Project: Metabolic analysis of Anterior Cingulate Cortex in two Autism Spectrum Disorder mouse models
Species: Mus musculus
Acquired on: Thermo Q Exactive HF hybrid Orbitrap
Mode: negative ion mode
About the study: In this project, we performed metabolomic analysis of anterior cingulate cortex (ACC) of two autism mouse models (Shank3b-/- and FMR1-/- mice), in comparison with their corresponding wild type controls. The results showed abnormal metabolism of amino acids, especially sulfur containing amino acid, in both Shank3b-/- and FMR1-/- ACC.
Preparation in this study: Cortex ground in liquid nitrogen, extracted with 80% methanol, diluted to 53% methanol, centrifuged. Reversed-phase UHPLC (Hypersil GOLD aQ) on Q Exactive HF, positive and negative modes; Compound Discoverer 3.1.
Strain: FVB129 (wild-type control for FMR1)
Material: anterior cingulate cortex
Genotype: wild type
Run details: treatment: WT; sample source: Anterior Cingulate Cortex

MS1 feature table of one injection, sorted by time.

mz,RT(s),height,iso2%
742.5856,987,2.5e5,-
938.9889,987,1.8e5,-
101.9439,987,1.5e5,-
886.7003,987,1.4e5,-
101.9996,987,1.3e5,-
802.6055,987,1.0e5,-
728.5623,988,8.1e5,10
826.6799,988,2.8e5,-
585.3305,988,1.5e5,-
838.5614,988,1.3e5,-
780.5430,988,9.9e4,-
281.0299,989,1.0e5,-
154.0152,989,9.3e4,-
764.5497,990,9.2e5,-
714.5099,990,2.6e5,-
840.5337,990,2.3e5,43
978.5717,990,1.5e5,-
216.1445,990,1.4e5,-
734.9150,990,1.1e5,-
791.5388,990,1.1e5,-
269.0099,990,9.7e4,-
719.4693,990,9.7e4,-
1320.2630,990,9.4e4,-
860.6049,991,5.7e5,-
832.5155,991,5.2e5,-
836.5454,991,4.8e5,-
351.3275,991,4.3e5,-
850.5653,991,3.5e5,-
167.0193,991,2.0e5,-
936.5096,991,1.3e5,-
830.5948,991,1.1e5,-
751.4599,991,1.1e5,-
914.5611,991,9.7e4,-
163.0049,992,9.2e4,-
776.5625,993,7.6e5,-
768.5584,993,2.1e5,28
1090.9843,993,9.9e4,-
689.4782,994,2.1e5,-
343.1409,994,1.4e5,-
884.5398,995,9.3e5,-
771.9335,995,3.6e5,-
930.4893,995,1.2e5,-
872.6411,995,1.0e5,-
931.9972,995,1.0e5,-
801.9444,996,4.2e5,-
280.0334,998,9.6e4,-
488.2511,999,1.0e5,-
268.0134,999,9.9e4,-
787.5994,1000,8.4e5,-
118.9246,1000,4.8e5,-
216.8543,1000,2.0e5,-
445.2405,1000,1.6e5,-
324.0405,1000,1.1e5,-
110.9762,1000,1.1e5,-
325.0370,1000,1.1e5,-
165.8378,1001,1.5e5,-
795.5198,1001,1.4e5,-
872.5685,1001,1.0e5,-
841.5050,1001,1.0e5,-
865.5067,1001,9.0e5,-
832.5727,1001,5.3e5,-
806.5545,1001,3.0e5,-
788.5482,1001,1.4e5,-
645.4517,1001,1.1e5,-
675.5697,1001,1.1e5,-
850.5244,1001,1.1e5,-
716.5252,1001,1.1e5,-
365.3431,1002,1.8e5,-
906.5896,1002,1.5e5,-
844.5161,1002,1.1e5,-
828.5183,1002,9.4e4,-
163.8408,1003,1.6e5,-
868.6894,1003,1.1e5,-
856.5736,1004,4.4e5,23
339.3275,1004,3.2e5,-
726.5469,1005,5.0e5,-
812.5470,1005,1.5e5,-
826.5631,1007,2.5e5,-
922.5823,1007,1.7e5,-
262.0318,1009,1.7e5,-
251.9861,1010,1.3e5,-
261.9589,1011,1.1e5,-
262.0262,1014,1.6e5,-
218.0218,1014,1.2e5,-
217.9762,1014,1.5e5,-
261.9656,1014,1.5e5,-
262.1187,1014,1.5e5,-
262.9619,1014,1.0e5,-
263.1157,1014,9.9e4,-
218.0916,1015,1.8e5,-
262.9554,1016,1.1e5,-
217.0509,1016,1.1e5,-
262.0517,1017,1.3e5,-
